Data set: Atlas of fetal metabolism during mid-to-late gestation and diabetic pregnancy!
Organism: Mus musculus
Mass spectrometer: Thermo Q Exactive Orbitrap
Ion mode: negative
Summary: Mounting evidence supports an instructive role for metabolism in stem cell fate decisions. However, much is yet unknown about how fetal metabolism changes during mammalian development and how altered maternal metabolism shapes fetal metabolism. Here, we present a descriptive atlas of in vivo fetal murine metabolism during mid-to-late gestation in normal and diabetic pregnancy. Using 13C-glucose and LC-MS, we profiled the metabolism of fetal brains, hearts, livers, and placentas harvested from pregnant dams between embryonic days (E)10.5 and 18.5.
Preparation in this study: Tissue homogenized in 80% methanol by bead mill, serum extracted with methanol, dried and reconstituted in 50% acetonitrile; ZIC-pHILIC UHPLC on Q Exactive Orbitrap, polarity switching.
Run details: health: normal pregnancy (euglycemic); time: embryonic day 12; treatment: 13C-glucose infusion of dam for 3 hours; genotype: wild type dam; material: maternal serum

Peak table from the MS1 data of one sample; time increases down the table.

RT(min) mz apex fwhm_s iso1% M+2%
6.31 100.0388 1.4e4 26 - -
6.31 237.1331 1.2e4 26 - -
6.31 263.0761 1.1e4 19 - -
6.31 148.0599 1.0e4 13 - -
6.37 172.9564 3.3e5 51 - -
6.37 138.0383 1.1e5 47 - -
6.37 195.0735 7.8e4 19 - -
6.37 122.9659 5.6e4 54 - -
6.37 245.1131 4.5e4 22 - -
6.37 175.0597 4.3e4 32 - -
6.37 184.9861 3.8e4 63 - -
6.37 173.9561 3.6e4 48 - -
6.37 348.1380 3.1e4 26 - -
6.37 134.9715 2.1e4 44 - -
6.37 384.1794 1.9e4 13 - -
6.37 88.0024 1.8e4 54 - -
6.37 257.0750 1.6e4 19 - -
6.37 343.0619 1.5e4 35 - -
6.37 204.0288 1.4e4 29 - -
6.37 190.0344 1.1e4 19 - -
6.42 100.9840 2.9e5 282 - -
6.42 287.0509 1.7e5 22 16 -
6.42 103.0021 1.5e5 38 - -
6.42 183.0292 8.9e4 35 - -
6.42 193.0340 8.1e4 35 - -
6.42 184.9665 5.2e4 20 - -
6.42 135.0090 5.1e4 16 - -
6.42 156.9416 3.0e4 44 - -
6.42 294.1180 2.9e4 32 - -
6.42 95.0035 2.5e4 135 - -
6.42 336.9879 2.4e4 13 - -
6.42 166.9558 2.1e4 48 - -
6.42 341.1199 2.1e4 13 - -
6.42 194.9387 2.0e4 48 - -
6.42 74.9922 1.9e4 48 - -
6.42 166.0602 1.5e4 19 - -
6.42 127.8957 1.1e4 29 - -
6.48 189.0014 1.2e5 13 - -
6.48 308.9938 9.6e4 16 - -
6.48 334.9901 7.9e4 23 - -
